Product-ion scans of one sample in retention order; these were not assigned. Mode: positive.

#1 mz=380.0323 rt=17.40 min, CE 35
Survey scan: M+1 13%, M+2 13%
over 50%: m/z 311.8574

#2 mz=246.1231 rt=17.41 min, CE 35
over 50%: m/z 205.0311
15 to 50%: m/z 204.0568 / 222.9048
up to 15%: m/z 217.9770 / 230.9771 / 207.1299 / 225.2799 / 202.0088 / 177.0150 / 203.0250 / 180.1393 / 211.1403 / 228.1246 / 230.0400

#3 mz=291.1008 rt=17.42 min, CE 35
over 50%: m/z 162.0651 / 170.1059
15 to 50%: m/z 145.0251
up to 15%: m/z 273.1105 / 274.1618 / 122.1035 / 234.0424 / 245.1777

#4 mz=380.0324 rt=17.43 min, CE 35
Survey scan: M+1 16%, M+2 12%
over 50%: m/z 311.9551

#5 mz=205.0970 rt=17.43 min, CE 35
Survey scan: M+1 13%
over 50%: m/z 188.0867

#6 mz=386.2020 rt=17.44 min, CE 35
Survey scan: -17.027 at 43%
over 50%: m/z 370.9446 / 353.0170 / 350.0470 / 367.8456 / 354.9117
15 to 50%: m/z 294.9434 / 370.0721
up to 15%: m/z 339.0316 / 367.1722 / 368.7960 / 337.9903 / 258.8664 / 237.0493 / 352.1310 / 377.7087 / 372.3684 / 355.7345

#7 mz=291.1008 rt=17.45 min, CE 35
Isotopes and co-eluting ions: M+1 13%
over 50%: m/z 162.0381 / 170.1605
15 to 50%: m/z 145.1266
up to 15%: m/z 273.1031 / 274.1331 / 122.0387 / 245.1323 / 234.1361

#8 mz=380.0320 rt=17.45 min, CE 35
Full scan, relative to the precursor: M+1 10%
over 50%: m/z 312.0287
15 to 50%: m/z 311.2084
up to 15%: m/z 310.1078

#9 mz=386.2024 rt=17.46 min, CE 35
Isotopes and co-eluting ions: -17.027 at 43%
over 50%: m/z 370.9164 / 353.0367 / 349.9550 / 367.8468
15 to 50%: m/z 354.9219 / 295.1387
up to 15%: m/z 338.9976 / 370.0549 / 337.9037 / 368.9271 / 236.8202 / 372.1207 / 352.0132 / 355.7235 / 258.9920 / 366.8164

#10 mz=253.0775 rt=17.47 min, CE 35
over 50%: m/z 237.0202 / 235.1517
15 to 50%: m/z 212.1373 / 208.0945 / 221.0695 / 207.1022 / 211.2219 / 197.1389
up to 15%: m/z 225.1292 / 209.1298 / 243.9976 / 217.1895 / 193.0729 / 175.0543 / 183.1697 / 195.2051 / 238.1590 / 163.1961 / 182.2057 / 243.0864 / 145.0724 / 210.1788 / 133.1635 / 118.9464

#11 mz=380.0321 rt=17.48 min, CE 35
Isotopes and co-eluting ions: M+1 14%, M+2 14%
over 50%: m/z 311.9246
15 to 50%: m/z 311.0133
up to 15%: m/z 310.0103

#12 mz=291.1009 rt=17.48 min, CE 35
over 50%: m/z 162.0613 / 170.1414
15 to 50%: m/z 145.0191
up to 15%: m/z 272.9916 / 274.0033 / 122.1446 / 234.0265 / 245.2138

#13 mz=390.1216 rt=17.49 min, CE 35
over 50%: m/z 268.9876
up to 15%: m/z 181.0742

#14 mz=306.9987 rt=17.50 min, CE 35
over 50%: m/z 265.8490
15 to 50%: m/z 288.3621 / 289.1375 / 261.1266
up to 15%: m/z 130.0795 / 278.7895 / 263.0303 / 276.1415 / 292.1787 / 283.8182 / 167.1365 / 244.1151 / 242.8083 / 297.0855 / 260.1692 / 274.9242 / 279.8760 / 282.6921 / 247.1781 / 172.9779 / 244.9850 / 297.8072 / 249.1181 / 217.0015 / 223.0693

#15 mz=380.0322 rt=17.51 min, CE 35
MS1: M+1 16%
over 50%: m/z 311.9562
up to 15%: m/z 311.2644

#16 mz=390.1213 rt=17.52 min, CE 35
over 50%: m/z 269.0856
up to 15%: m/z 181.1812 / 371.8252

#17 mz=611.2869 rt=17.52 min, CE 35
over 50%: m/z 398.2586 / 449.2157
15 to 50%: m/z 397.2628 / 448.2122 / 578.1506 / 450.3386 / 399.2686
up to 15%: m/z 437.1392 / 366.2800 / 369.2036 / 195.0789 / 579.2963 / 196.1549 / 236.1870 / 436.1326 / 365.2432 / 368.1640 / 593.3011 / 592.3017 / 237.2137 / 174.2209

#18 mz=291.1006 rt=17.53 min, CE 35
over 50%: m/z 162.1357 / 170.1605
15 to 50%: m/z 145.0986
up to 15%: m/z 273.0221 / 245.1669 / 122.1385 / 274.0170 / 234.0353

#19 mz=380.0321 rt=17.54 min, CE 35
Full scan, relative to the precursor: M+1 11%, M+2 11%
over 50%: m/z 311.9786
up to 15%: m/z 311.1746

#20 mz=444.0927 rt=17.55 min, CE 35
over 50%: m/z 348.0679
15 to 50%: m/z 380.0400 / 219.0925 / 314.9264
up to 15%: m/z 251.0363

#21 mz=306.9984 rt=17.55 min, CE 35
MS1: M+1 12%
over 50%: m/z 265.9435
15 to 50%: m/z 289.1057 / 130.1409
up to 15%: m/z 279.0035 / 297.8918 / 261.0833 / 167.1523 / 262.7436 / 280.0043 / 292.1213 / 269.7379 / 283.2971 / 289.9962 / 244.1395 / 247.1062 / 223.0838 / 272.1664 / 271.0627 / 233.8544 / 184.9218

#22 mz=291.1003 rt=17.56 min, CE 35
over 50%: m/z 162.1388 / 170.0832
15 to 50%: m/z 145.0978 / 273.0948
up to 15%: m/z 245.1735 / 217.0698 / 274.1218 / 234.1631 / 122.1147 / 283.2029 / 282.3074 / 261.1219

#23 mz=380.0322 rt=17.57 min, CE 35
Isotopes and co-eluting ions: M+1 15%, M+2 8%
over 50%: m/z 311.8959

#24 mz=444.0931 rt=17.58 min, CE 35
over 50%: m/z 348.1936
15 to 50%: m/z 380.0545 / 219.0857 / 314.8699
up to 15%: m/z 251.0319

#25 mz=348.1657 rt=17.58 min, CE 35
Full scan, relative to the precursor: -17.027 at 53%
over 50%: m/z 151.1567 / 295.0685 / 330.9693 / 168.8812 / 277.0304
15 to 50%: m/z 330.2811 / 302.1866 / 219.0975 / 232.0510 / 136.1209
up to 15%: m/z 313.1611 / 304.0630 / 235.0892 / 338.8954 / 265.1990 / 193.0980 / 170.0701 / 178.9922 / 180.0683 / 333.0028 / 162.0860 / 118.9941 / 273.0507 / 208.9111 / 202.0273 / 259.1736 / 172.0113 / 312.0171

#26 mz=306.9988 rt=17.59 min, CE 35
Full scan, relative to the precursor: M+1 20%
over 50%: m/z 265.9296
15 to 50%: m/z 289.0664
up to 15%: m/z 261.1146 / 130.1232 / 288.2198 / 244.0998 / 298.7050 / 278.8831 / 275.7678 / 283.9520 / 185.0119 / 259.7796 / 283.2675 / 167.2072 / 243.1314

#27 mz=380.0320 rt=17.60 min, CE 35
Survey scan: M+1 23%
over 50%: m/z 312.0060
15 to 50%: m/z 311.2793
up to 15%: m/z 310.1630

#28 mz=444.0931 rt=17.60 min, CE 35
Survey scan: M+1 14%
over 50%: m/z 348.1464
15 to 50%: m/z 380.1438 / 314.9203 / 219.1512
up to 15%: m/z 251.0666

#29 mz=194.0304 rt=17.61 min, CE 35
over 50%: m/z 105.0209 / 176.7921 / 130.9902
up to 15%: m/z 158.9123 / 148.0726 / 118.1165 / 160.1325 / 108.1131 / 153.0287

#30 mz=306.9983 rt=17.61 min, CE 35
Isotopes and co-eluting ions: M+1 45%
over 50%: m/z 265.8456
15 to 50%: m/z 289.1206
up to 15%: m/z 130.1447 / 260.9486 / 275.7868 / 292.1694 / 242.7953 / 280.0239 / 263.0229 / 205.0985 / 223.1303 / 259.9993 / 209.2367 / 277.0351

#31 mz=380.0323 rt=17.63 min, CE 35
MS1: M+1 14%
over 50%: m/z 311.9675
15 to 50%: m/z 311.2186

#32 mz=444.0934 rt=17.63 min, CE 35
over 50%: m/z 348.1106
15 to 50%: m/z 380.1455 / 314.9007 / 219.1228
up to 15%: m/z 251.0724

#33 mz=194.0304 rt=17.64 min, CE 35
over 50%: m/z 105.0233 / 176.8647 / 131.0924
15 to 50%: m/z 176.1513 / 128.1376
up to 15%: m/z 158.9752 / 148.1381 / 160.1233 / 118.0937 / 108.0885 / 165.9776

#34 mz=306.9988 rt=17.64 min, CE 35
over 50%: m/z 265.8436
up to 15%: m/z 289.1489 / 261.1675 / 130.0623

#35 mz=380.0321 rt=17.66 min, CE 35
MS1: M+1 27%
over 50%: m/z 311.8947

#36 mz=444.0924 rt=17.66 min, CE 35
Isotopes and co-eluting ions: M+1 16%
over 50%: m/z 348.0976
15 to 50%: m/z 380.1333
up to 15%: m/z 314.9727 / 219.1314 / 251.0502

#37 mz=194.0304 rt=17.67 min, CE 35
over 50%: m/z 104.9964 / 131.1203 / 176.9968
15 to 50%: m/z 128.1073 / 158.9912
up to 15%: m/z 118.0562 / 148.1063 / 160.0482 / 108.0977 / 153.0714

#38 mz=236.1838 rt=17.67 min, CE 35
over 50%: m/z 166.0990
up to 15%: m/z 151.0737 / 218.1733 / 221.1873

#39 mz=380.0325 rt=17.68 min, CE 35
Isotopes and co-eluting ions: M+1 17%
over 50%: m/z 311.9020

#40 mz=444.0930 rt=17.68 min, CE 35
over 50%: m/z 348.0700
up to 15%: m/z 380.1160 / 314.9802 / 219.1325

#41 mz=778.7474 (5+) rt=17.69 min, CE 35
over 50%: m/z 766.3758
15 to 50%: m/z 762.8061 / 940.3838 / 768.0688 / 935.9519 / 760.9889
up to 15%: m/z 752.7319 / 755.8509 / 749.0482 / 764.4752 / 947.8475 / 758.4420 / 923.4522 / 945.2115 / 943.6043 / 751.9943 / 929.3408 / 931.4903 / 763.5558 / 759.6006 / 761.7018 / 948.6653 / 919.1646 / 739.1537 / 908.5991 / 750.8941 / 933.4935 / 743.6933

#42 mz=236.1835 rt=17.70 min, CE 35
over 50%: m/z 86.1194 / 87.0771
15 to 50%: m/z 166.1394

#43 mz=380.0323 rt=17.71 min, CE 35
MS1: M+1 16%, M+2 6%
over 50%: m/z 311.8926

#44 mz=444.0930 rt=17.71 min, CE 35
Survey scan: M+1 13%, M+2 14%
over 50%: m/z 348.1214
up to 15%: m/z 219.0493 / 380.1185

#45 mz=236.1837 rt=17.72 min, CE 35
over 50%: m/z 86.1058
15 to 50%: m/z 166.0928

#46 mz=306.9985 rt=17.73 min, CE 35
over 50%: m/z 265.9250
up to 15%: m/z 289.0365 / 260.9939 / 298.6743 / 130.0476 / 283.7397 / 288.1885 / 278.9987

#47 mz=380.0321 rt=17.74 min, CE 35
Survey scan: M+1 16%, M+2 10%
over 50%: m/z 311.9260

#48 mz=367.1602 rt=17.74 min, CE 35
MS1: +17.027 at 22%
over 50%: m/z 348.3065 / 349.2213
15 to 50%: m/z 330.2078 / 331.2273
up to 15%: m/z 312.2269 / 350.8267 / 351.9214 / 324.2642 / 313.3466 / 323.1033 / 169.1785 / 321.0190

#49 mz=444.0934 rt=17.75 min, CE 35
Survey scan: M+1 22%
over 50%: m/z 348.1070
up to 15%: m/z 380.1932 / 219.1679 / 314.9663

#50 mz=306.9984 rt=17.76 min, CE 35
over 50%: m/z 265.8520
15 to 50%: m/z 289.1796
up to 15%: m/z 288.2832 / 130.0812 / 247.0411 / 262.8954 / 261.0704 / 259.8643 / 283.2559 / 280.0595 / 277.0168

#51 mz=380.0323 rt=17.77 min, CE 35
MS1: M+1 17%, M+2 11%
over 50%: m/z 311.9610
15 to 50%: m/z 311.2006

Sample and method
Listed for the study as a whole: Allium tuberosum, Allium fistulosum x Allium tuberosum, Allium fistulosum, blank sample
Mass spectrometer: LTQ-FT (Thermo Fisher Scientific)
This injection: organism: Allium tuberosum; tissue: leaf; cultivar: Kinumidori
Project: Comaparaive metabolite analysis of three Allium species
